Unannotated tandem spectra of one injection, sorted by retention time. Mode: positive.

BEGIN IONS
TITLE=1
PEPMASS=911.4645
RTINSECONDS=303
173.126 2
185.093 2
186.124 2
217.130 3
226.136 2
244.102 3
301.131 2
311.218 2
315.050 2
327.213 2
331.180 2
374.213 2
405.200 2
428.217 4
467.256 2
472.276 2
501.732 2
510.223 2
552.317 2
563.761 2
576.868 2
590.267 2
600.735 3
798.381 7
799.342 2
799.394 4
807.068 2
911.471 100
END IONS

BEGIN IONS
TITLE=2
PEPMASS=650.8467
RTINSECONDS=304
136.074 10
155.084 17
155.101 10
173.136 42
183.151 28
201.132 44
211.132 9
213.091 17
217.140 11
230.066 14
230.120 100
231.100 15
231.124 18
240.176 8
245.141 11
252.141 14
282.204 8
300.197 25
303.183 8
337.231 41
365.220 23
434.299 11
560.309 10
581.348 11
594.337 10
595.332 7
609.257 12
609.340 12
END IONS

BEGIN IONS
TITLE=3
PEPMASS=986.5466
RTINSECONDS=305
211.145 10
217.139 17
230.124 8
245.122 16
263.142 8
284.135 8
337.222 37
337.286 8
360.191 13
365.221 59
366.241 11
383.228 9
480.199 8
480.283 100
481.258 28
507.256 15
609.335 10
610.382 9
627.324 12
627.362 14
628.364 11
724.416 23
725.394 14
725.441 18
726.420 7
871.462 10
872.492 13
986.532 70
END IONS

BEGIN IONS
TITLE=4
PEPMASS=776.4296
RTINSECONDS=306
148.070 10
195.111 12
197.134 27
230.113 41
244.135 17
245.118 100
246.110 10
252.077 9
296.195 11
331.157 13
355.173 11
358.211 12
395.275 10
397.237 10
427.281 12
455.229 12
456.270 11
555.342 13
583.295 15
583.340 52
584.329 25
608.355 9
626.374 13
664.256 9
707.418 12
725.411 14
725.442 17
726.434 14
END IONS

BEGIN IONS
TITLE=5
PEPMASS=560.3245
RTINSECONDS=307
120.082 41
126.062 28
171.152 70
195.118 38
197.128 30
199.105 72
199.143 48
217.134 66
226.122 44
227.106 67
229.106 31
245.130 97
247.126 29
261.158 20
326.161 27
340.707 21
342.176 85
344.179 85
358.211 49
427.202 21
427.266 39
455.162 26
455.264 100
456.276 43
472.293 38
473.302 29
486.267 22
555.319 37
END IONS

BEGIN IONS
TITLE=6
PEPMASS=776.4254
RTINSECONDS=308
169.133 10
195.108 8
197.127 16
217.129 5
230.112 17
244.131 6
245.113 100
246.111 8
296.195 22
298.180 10
331.157 15
342.183 8
355.155 5
356.140 6
397.256 6
427.276 7
430.230 6
455.267 10
456.270 7
486.267 6
583.322 39
584.318 13
608.330 10
626.343 5
707.412 10
708.409 5
725.423 20
726.425 8
END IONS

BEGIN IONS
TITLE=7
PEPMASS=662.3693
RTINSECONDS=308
120.082 4
169.134 8
195.111 5
197.124 6
199.108 8
209.091 6
230.110 6
242.139 6
245.114 100
246.116 9
247.113 4
296.194 13
297.185 5
298.172 19
342.184 12
355.160 8
395.267 5
397.234 20
398.249 6
455.262 11
456.263 5
496.312 7
497.320 6
555.331 5
583.327 21
584.333 7
585.330 5
593.379 6
END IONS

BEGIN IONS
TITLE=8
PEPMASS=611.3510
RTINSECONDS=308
120.082 11
126.057 7
148.059 7
169.132 19
173.131 8
195.113 7
197.129 31
198.130 8
201.126 8
217.132 8
227.097 8
230.113 9
245.112 100
246.109 16
296.192 26
297.199 10
342.176 22
355.164 10
395.269 13
427.271 9
455.259 13
456.269 8
457.273 6
472.286 8
492.305 9
555.322 11
583.322 28
584.323 7
END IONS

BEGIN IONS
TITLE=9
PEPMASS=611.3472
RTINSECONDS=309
120.081 9
169.131 19
195.116 8
197.129 32
198.125 5
201.120 5
209.091 6
212.102 5
217.134 12
233.166 6
245.113 100
246.120 11
296.196 27
314.186 5
342.181 16
343.185 8
358.208 5
367.272 6
393.254 6
395.262 16
427.266 5
455.268 21
472.291 6
486.278 8
492.316 5
555.329 5
583.326 28
584.325 7
END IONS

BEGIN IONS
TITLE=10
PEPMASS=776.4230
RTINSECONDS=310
195.084 14
195.108 11
197.131 16
229.118 13
229.156 16
230.120 18
231.107 12
244.122 14
245.112 100
296.198 29
331.151 15
332.161 11
342.179 20
355.157 25
395.247 11
428.219 13
453.224 11
472.297 17
486.283 13
555.314 10
582.334 18
583.331 43
584.319 20
626.355 13
707.388 16
707.432 14
725.417 31
726.438 18
END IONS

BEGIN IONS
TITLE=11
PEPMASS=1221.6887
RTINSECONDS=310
197.134 10
230.113 9
244.127 8
296.190 8
343.169 6
395.267 12
444.273 6
455.269 18
492.296 6
521.331 6
554.338 7
583.321 28
705.251 7
781.466 9
827.437 75
828.424 30
828.484 13
849.520 21
850.522 12
921.309 8
926.484 13
970.446 6
977.563 9
977.616 10
978.565 9
979.578 8
1018.496 8
1221.675 100
END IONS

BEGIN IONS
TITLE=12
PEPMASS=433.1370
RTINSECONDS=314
85.038 2
98.026 2
110.970 2
129.108 2
143.054 2
157.062 2
171.041 68
171.086 6
171.131 2
172.045 11
172.087 3
173.047 2
181.049 7
181.067 9
193.113 2
199.075 100
200.080 15
201.084 2
218.991 1
231.043 2
239.966 2
268.149 2
284.166 2
290.125 2
326.938 1
360.155 2
367.154 2
424.106 2
END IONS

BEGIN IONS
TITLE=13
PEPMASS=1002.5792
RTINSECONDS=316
136.077 6
213.156 9
217.132 9
229.151 24
245.130 7
286.170 13
376.226 9
380.195 8
383.224 100
384.226 19
388.187 5
399.213 8
408.181 7
409.185 6
473.293 7
530.295 8
592.349 6
620.342 7
621.360 6
627.339 50
628.344 13
628.377 12
774.396 5
775.408 4
790.401 16
791.387 8
791.438 6
1002.573 42
END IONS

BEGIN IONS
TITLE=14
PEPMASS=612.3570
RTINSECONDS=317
118.088 14
171.141 46
195.112 16
199.102 40
199.142 100
200.149 16
217.135 21
227.107 38
229.109 22
245.113 50
296.187 18
326.164 18
342.172 42
344.171 54
344.200 32
358.199 17
427.258 21
427.304 14
455.250 50
456.265 18
472.228 15
472.271 20
472.298 23
486.264 17
555.328 15
583.300 42
583.354 34
584.303 15
END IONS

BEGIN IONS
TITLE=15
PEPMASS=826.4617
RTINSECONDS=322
197.126 16
199.108 25
217.133 10
227.106 40
229.126 16
230.109 29
245.127 25
296.190 20
297.202 15
331.167 21
342.189 11
344.185 100
345.171 14
395.263 23
430.251 12
454.216 13
496.236 10
497.319 11
583.328 56
584.321 20
608.314 13
609.319 12
626.339 19
707.400 15
707.436 16
708.420 16
725.421 51
726.421 17
END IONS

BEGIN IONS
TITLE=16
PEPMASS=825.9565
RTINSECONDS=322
120.080 19
197.129 33
199.109 36
227.099 74
229.125 17
230.113 75
245.123 15
296.199 24
298.182 18
331.156 27
338.134 15
342.176 16
344.179 100
345.173 45
395.258 18
397.236 28
455.262 19
472.230 15
555.314 17
583.294 39
584.305 18
608.324 15
626.309 24
682.361 14
707.398 22
725.398 30
725.463 19
726.388 14
END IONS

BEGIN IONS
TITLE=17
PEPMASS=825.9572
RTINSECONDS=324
169.143 11
197.128 46
199.109 28
227.108 35
229.115 18
230.115 39
245.121 12
296.170 16
296.202 26
331.170 24
344.181 100
345.191 15
395.267 14
427.278 13
455.249 12
472.282 17
486.290 13
525.312 14
555.334 12
583.327 40
584.325 23
626.353 18
707.393 12
707.433 14
708.370 14
725.378 19
725.436 26
726.430 20
END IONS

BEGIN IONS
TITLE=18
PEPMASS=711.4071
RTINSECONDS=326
101.071 18
183.110 17
199.109 57
200.106 14
227.106 46
229.113 18
229.155 11
230.106 17
245.126 18
247.118 20
296.200 21
298.174 26
299.172 12
342.182 20
344.178 100
358.219 12
379.214 13
380.238 11
397.243 37
455.268 21
456.245 12
468.317 14
478.307 12
496.302 26
497.293 13
555.325 13
583.317 37
584.319 19
END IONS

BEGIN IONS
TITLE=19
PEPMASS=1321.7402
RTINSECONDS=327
135.010 11
294.903 9
344.183 9
395.260 13
455.272 12
455.312 9
486.261 13
492.351 10
583.323 25
584.335 18
682.391 13
683.391 9
736.458 12
849.503 19
849.542 15
850.514 11
926.516 78
927.415 12
927.493 42
928.531 15
977.488 12
977.577 19
978.561 29
978.612 24
979.561 11
1025.546 12
1026.552 9
1321.730 100
END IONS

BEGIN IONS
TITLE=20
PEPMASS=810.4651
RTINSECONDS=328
101.071 6
139.011 7
200.135 12
223.125 5
228.134 6
229.147 5
230.112 5
245.111 9
246.189 7
247.106 6
261.112 5
263.139 40
308.192 9
353.952 5
360.189 100
361.193 21
400.854 5
467.736 5
479.692 5
583.320 6
598.222 5
607.358 5
637.410 5
638.331 8
639.357 8
644.020 5
667.815 5
715.240 5
END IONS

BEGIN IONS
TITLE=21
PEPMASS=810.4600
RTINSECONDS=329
98.027 7
116.070 10
186.075 9
200.143 13
215.139 11
228.129 6
229.149 7
244.126 8
263.136 52
264.138 19
327.171 6
342.170 7
358.959 9
360.191 100
361.192 21
391.222 8
440.244 8
467.269 8
571.200 6
594.360 9
613.158 6
619.819 6
638.349 13
639.337 7
645.013 9
649.365 6
672.288 6
791.372 6
END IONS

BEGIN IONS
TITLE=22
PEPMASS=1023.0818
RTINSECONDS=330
86.088 8
216.123 6
229.255 6
233.161 6
250.149 7
263.142 30
340.176 9
360.191 100
361.204 28
362.193 9
426.237 8
453.239 24
459.267 7
506.235 6
583.316 8
626.388 7
635.364 8
636.379 7
638.343 7
653.364 27
654.357 10
661.224 6
670.134 6
754.451 6
818.441 8
854.154 7
912.490 6
933.529 9
END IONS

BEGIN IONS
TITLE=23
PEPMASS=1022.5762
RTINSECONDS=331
139.021 5
203.102 8
217.147 6
226.117 6
244.990 5
245.105 11
245.140 6
247.163 6
263.138 25
316.194 6
317.188 5
340.163 12
360.190 100
360.244 6
361.195 30
362.194 10
453.253 8
454.235 7
459.247 6
492.788 7
545.818 7
626.350 8
638.365 6
653.361 22
707.412 8
711.495 5
934.508 7
1014.586 8
END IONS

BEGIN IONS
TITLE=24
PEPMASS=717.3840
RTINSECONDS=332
169.134 27
170.136 10
197.134 14
218.148 9
245.115 100
246.117 21
292.130 11
296.195 6
310.135 22
311.146 6
342.178 14
343.192 10
359.214 6
381.221 28
409.212 65
410.214 10
425.218 8
427.275 6
455.273 26
474.313 7
480.257 10
508.276 40
509.298 13
555.332 10
583.274 15
583.324 48
584.331 14
607.351 7
END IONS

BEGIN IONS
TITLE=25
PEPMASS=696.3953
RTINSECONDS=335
101.070 8
120.076 15
126.052 14
181.097 9
183.105 9
195.116 14
200.138 38
201.140 8
211.155 8
217.138 12
228.140 32
245.111 100
246.118 14
308.192 20
314.183 11
342.167 23
343.175 11
355.155 12
358.205 11
368.206 10
373.186 9
455.267 26
472.289 14
537.312 10
583.326 42
584.328 14
622.030 11
638.348 20
END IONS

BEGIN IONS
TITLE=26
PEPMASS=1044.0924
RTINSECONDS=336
195.113 5
200.130 5
245.114 100
246.111 13
308.205 7
342.174 9
343.177 4
355.172 7
356.159 10
373.176 6
455.272 13
456.251 5
487.261 4
537.312 7
583.320 28
584.318 20
638.335 6
638.373 6
682.374 4
827.448 46
828.430 26
829.428 11
865.467 4
867.475 4
926.499 7
933.525 5
1032.642 10
1033.637 8
END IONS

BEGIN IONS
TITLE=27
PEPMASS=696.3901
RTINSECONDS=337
120.085 15
141.104 15
155.118 13
169.136 15
181.097 10
183.108 18
195.118 16
200.140 81
201.143 10
209.097 18
217.133 16
228.132 14
245.116 100
246.117 23
280.201 12
294.183 10
314.193 13
342.184 37
409.252 15
427.269 22
455.266 30
472.294 10
537.313 10
555.317 16
583.325 63
584.325 13
638.361 22
639.360 17
END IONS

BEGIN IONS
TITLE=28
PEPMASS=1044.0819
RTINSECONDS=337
200.143 4
245.113 100
246.114 11
308.193 4
314.194 5
342.195 6
355.169 6
356.146 6
373.182 7
409.248 4
455.268 9
456.276 3
472.285 5
555.322 4
583.328 34
584.321 14
682.391 5
827.429 36
828.423 12
829.426 5
865.490 6
866.462 4
926.512 6
933.563 4
1032.593 10
1033.581 4
1033.632 5
1034.607 4
END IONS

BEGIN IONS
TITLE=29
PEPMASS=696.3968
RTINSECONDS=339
126.055 16
155.118 12
183.115 12
183.157 13
195.112 9
200.139 52
201.146 13
209.095 11
217.136 12
228.139 11
245.115 100
280.203 9
342.182 28
343.174 8
358.217 12
410.246 8
426.270 8
427.264 10
455.273 16
472.296 11
486.271 11
555.334 12
583.320 33
584.342 10
622.040 12
623.016 8
638.355 20
639.329 8
END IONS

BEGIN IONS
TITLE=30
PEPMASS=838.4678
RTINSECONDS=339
173.114 5
197.127 8
217.131 7
226.124 8
227.104 5
245.112 100
246.112 12
340.156 14
342.182 12
355.161 5
425.246 5
453.244 12
455.258 9
537.296 7
540.279 6
583.321 35
584.333 13
635.360 9
636.356 7
638.333 8
639.352 5
644.014 5
653.361 13
793.419 7
821.424 13
822.427 6
827.435 15
828.434 10
END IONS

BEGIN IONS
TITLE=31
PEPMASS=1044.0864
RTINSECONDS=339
200.142 8
217.135 4
228.130 5
245.115 100
246.120 10
314.169 4
326.194 5
342.179 4
355.148 5
409.265 5
428.295 3
455.272 7
472.304 5
486.256 4
583.329 31
584.345 9
638.321 4
638.369 5
682.393 7
827.425 32
828.429 18
829.439 4
934.533 4
935.529 4
1032.591 7
1032.643 7
1033.590 6
1033.635 5
END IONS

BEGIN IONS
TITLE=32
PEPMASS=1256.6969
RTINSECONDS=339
226.119 15
245.115 83
246.116 25
340.166 13
342.185 15
373.165 14
453.247 30
454.246 11
455.256 21
486.250 18
583.235 11
583.323 57
584.344 17
625.381 11
635.347 16
636.319 15
636.360 14
638.369 21
653.349 47
653.386 41
654.365 21
682.389 12
827.438 100
828.444 68
829.440 17
926.539 14
1032.625 12
1033.613 13
END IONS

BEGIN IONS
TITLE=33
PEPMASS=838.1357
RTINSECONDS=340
173.131 5
197.129 10
226.114 6
245.113 100
246.122 10
296.200 10
340.164 10
342.180 11
355.163 6
425.252 8
453.246 16
454.249 5
455.274 19
472.299 5
537.309 5
540.280 6
583.322 26
584.341 11
635.349 6
636.342 8
638.364 11
653.381 14
654.371 6
793.433 5
821.424 10
827.414 12
827.444 14
828.438 7
END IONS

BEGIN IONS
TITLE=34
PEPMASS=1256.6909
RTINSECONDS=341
209.088 8
245.112 71
246.114 8
340.161 16
342.180 8
355.166 7
373.176 11
453.239 14
455.256 15
556.322 9
583.324 31
584.331 21
635.334 12
636.330 8
653.279 7
653.361 32
654.343 16
654.424 7
682.378 8
827.426 100
828.449 43
829.451 20
926.392 7
926.482 8
933.536 9
1032.588 12
1032.654 12
1033.620 7
END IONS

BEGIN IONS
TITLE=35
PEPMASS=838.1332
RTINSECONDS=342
169.133 5
198.132 5
201.126 4
226.115 6
245.113 100
246.126 7
296.202 9
340.161 18
342.182 7
355.154 6
409.247 5
453.242 12
455.264 12
472.288 6
540.267 4
555.320 4
583.321 27
584.331 8
620.343 4
635.363 4
636.361 6
638.350 10
643.999 4
653.365 17
654.346 4
821.392 5
827.414 9
828.451 6
END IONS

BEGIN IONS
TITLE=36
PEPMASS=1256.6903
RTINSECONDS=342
195.115 7
245.113 86
246.113 12
342.178 8
355.163 8
356.168 8
453.249 9
454.252 5
455.260 15
456.271 6
472.308 6
519.306 6
583.318 44
584.324 20
585.326 6
626.352 5
636.347 11
638.330 8
653.287 11
653.366 27
654.367 14
827.421 100
828.419 29
829.444 11
926.473 11
1032.573 9
1033.596 7
1034.613 7
END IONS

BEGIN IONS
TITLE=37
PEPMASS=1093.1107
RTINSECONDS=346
199.109 12
209.095 7
227.101 23
228.127 5
229.122 10
344.181 100
345.193 12
454.231 11
455.256 7
456.273 5
472.226 5
472.300 6
537.305 5
583.327 22
584.329 12
638.342 8
638.370 7
764.435 6
865.496 9
926.487 58
927.505 18
928.472 6
928.529 7
933.545 5
1025.543 7
1032.562 5
1032.623 9
1061.607 5
END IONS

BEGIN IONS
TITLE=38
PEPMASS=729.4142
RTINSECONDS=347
120.076 18
141.102 16
155.119 14
183.110 32
195.110 14
197.125 15
199.108 39
200.139 93
211.144 16
217.141 14
227.102 40
228.134 40
229.122 16
245.112 19
308.207 17
314.185 14
326.170 16
342.177 35
344.183 100
345.194 14
427.268 15
455.270 34
472.296 25
486.266 23
583.326 83
584.330 23
620.339 15
638.359 46
END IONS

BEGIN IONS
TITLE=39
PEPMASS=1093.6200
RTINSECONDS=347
199.094 4
200.135 5
227.101 29
229.119 11
245.113 4
326.159 4
342.181 8
344.181 100
345.189 15
455.239 7
472.244 9
472.291 5
583.329 23
584.323 9
585.302 5
636.375 5
638.333 5
682.383 4
865.453 5
866.502 4
926.500 35
927.496 21
928.449 4
928.514 7
1025.560 4
1032.579 9
1032.620 9
1033.584 5
END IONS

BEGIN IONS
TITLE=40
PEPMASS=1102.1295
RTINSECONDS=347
199.107 7
200.130 10
209.092 6
227.103 13
229.118 9
326.179 6
342.173 11
344.181 100
345.185 22
409.217 6
454.217 8
455.270 7
472.238 14
583.317 15
584.336 11
682.413 5
819.451 6
865.487 6
926.512 32
927.479 15
928.478 7
928.527 7
990.524 10
990.568 10
991.060 29
991.548 10
1026.544 5
1032.583 10
END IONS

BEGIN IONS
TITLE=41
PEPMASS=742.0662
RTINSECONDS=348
158.093 7
169.140 8
183.141 16
184.115 8
200.138 100
201.144 24
228.131 27
263.136 8
308.198 16
325.176 9
368.214 9
426.212 11
455.266 10
583.333 7
620.331 7
628.981 8
634.338 7
636.339 9
638.328 8
644.023 12
660.984 8
666.015 20
666.353 45
666.696 32
666.986 10
667.358 11
668.354 8
680.868 7
END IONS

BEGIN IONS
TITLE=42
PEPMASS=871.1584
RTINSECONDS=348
199.110 20
226.118 17
227.110 34
229.117 10
245.130 9
247.131 9
296.196 12
340.159 27
342.188 23
344.185 100
345.188 20
425.240 9
427.286 10
453.250 30
455.261 23
522.270 14
540.280 9
555.341 10
583.328 47
584.332 18
620.356 9
635.342 11
636.330 9
636.365 10
638.344 21
639.365 9
653.376 38
654.357 14
END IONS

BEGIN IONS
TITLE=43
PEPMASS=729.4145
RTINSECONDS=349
120.077 14
155.119 24
169.132 23
183.110 21
199.109 45
200.138 100
201.139 18
217.143 22
227.109 42
228.136 24
229.119 16
230.117 18
245.117 15
296.205 13
342.180 39
344.181 86
345.189 20
409.250 25
410.234 15
455.270 35
456.282 15
472.284 24
583.317 70
584.329 24
584.363 17
620.350 20
638.346 26
639.330 21
END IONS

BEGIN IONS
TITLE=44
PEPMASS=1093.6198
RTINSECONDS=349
199.107 7
227.099 26
229.118 13
247.128 8
308.196 7
326.172 8
342.165 6
342.191 9
344.178 100
345.180 26
409.254 7
427.276 6
455.278 10
472.236 17
555.343 6
583.322 27
584.302 7
584.343 9
620.343 9
638.348 10
834.473 6
865.472 8
926.498 49
927.499 28
928.488 11
933.568 7
1025.531 11
1032.641 10
END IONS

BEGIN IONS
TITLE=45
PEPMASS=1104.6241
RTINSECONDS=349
134.993 7
200.113 9
200.135 8
227.105 23
228.135 11
229.117 8
230.113 7
342.172 8
344.181 100
345.190 52
456.259 12
472.247 7
472.293 9
583.326 14
638.407 7
926.490 35
927.497 30
928.496 9
948.441 8
949.475 8
990.538 24
991.059 32
991.531 27
992.051 11
1032.559 8
1032.609 7
1103.069 7
1104.620 18
END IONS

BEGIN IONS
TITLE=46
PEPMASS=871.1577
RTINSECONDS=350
169.133 8
197.130 13
199.108 18
226.118 14
227.103 44
229.118 11
296.195 9
326.178 9
340.164 26
342.182 17
344.184 100
345.192 19
427.276 7
453.252 26
454.242 13
455.265 13
456.267 8
472.303 8
522.263 9
540.286 8
555.331 10
583.330 50
584.328 22
635.356 8
636.351 11
638.347 14
653.369 25
654.367 9
END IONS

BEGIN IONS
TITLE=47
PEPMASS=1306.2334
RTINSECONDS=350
226.125 7
227.100 15
229.122 8
340.173 6
344.180 100
345.181 27
453.247 14
454.232 10
455.227 7
455.270 13
472.240 12
555.321 8
583.325 30
584.314 9
584.346 10
635.351 13
636.315 8
638.364 7
653.355 41
654.356 18
682.385 6
926.486 81
927.494 43
928.484 15
960.560 6
1025.565 13
1032.616 11
1034.593 5
END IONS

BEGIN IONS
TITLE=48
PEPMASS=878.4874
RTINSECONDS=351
120.083 11
169.138 17
197.122 16
199.116 14
226.121 16
227.100 50
229.123 19
230.116 16
296.198 16
340.167 27
344.123 11
344.183 100
345.188 17
409.255 11
453.245 49
454.241 14
455.256 15
455.309 13
537.301 20
540.270 13
583.289 24
583.328 48
583.365 25
584.334 17
636.328 15
638.349 31
653.357 55
654.354 16
END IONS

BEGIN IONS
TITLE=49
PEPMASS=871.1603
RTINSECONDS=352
197.128 9
199.106 14
226.116 13
227.102 29
229.117 11
245.113 8
247.129 8
296.196 8
326.164 7
340.160 20
342.179 15
344.181 100
345.187 22
425.252 6
453.241 13
454.244 8
455.262 16
472.290 8
486.265 8
540.276 6
555.334 6
583.323 41
584.326 15
620.335 7
636.341 8
638.348 14
653.367 28
654.365 13
END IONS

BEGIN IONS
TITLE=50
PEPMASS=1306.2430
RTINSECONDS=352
227.103 32
247.120 8
342.176 10
344.186 100
345.188 27
346.192 10
453.251 14
454.219 14
455.243 13
472.250 13
472.304 8
522.269 8
537.289 9
583.345 19
584.345 15
585.354 11
635.361 14
636.348 11
637.312 8
653.366 35
654.357 16
682.394 8
926.498 84
927.503 60
928.511 17
1025.555 13
1032.607 10
1290.699 7
END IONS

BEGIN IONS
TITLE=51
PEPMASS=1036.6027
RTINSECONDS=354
227.102 29
229.152 11
230.116 6
312.238 7
344.182 100
345.185 16
365.229 6
454.233 13
455.258 6
487.248 7
533.730 6
566.294 6
583.331 17
584.335 8
712.178 6
751.430 13
752.440 10
777.340 7
828.440 11
835.377 6
850.410 6
852.487 7
864.544 6
926.516 35
927.497 12
933.538 10
1033.469 8
1033.583 9
END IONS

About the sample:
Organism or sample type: Staphylococcus aureus
Mass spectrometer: impact
Medium: RPMI + 10% LB
Time: 1.50 h
Method: positive polarity, MS2
Strain: D712
Dataset: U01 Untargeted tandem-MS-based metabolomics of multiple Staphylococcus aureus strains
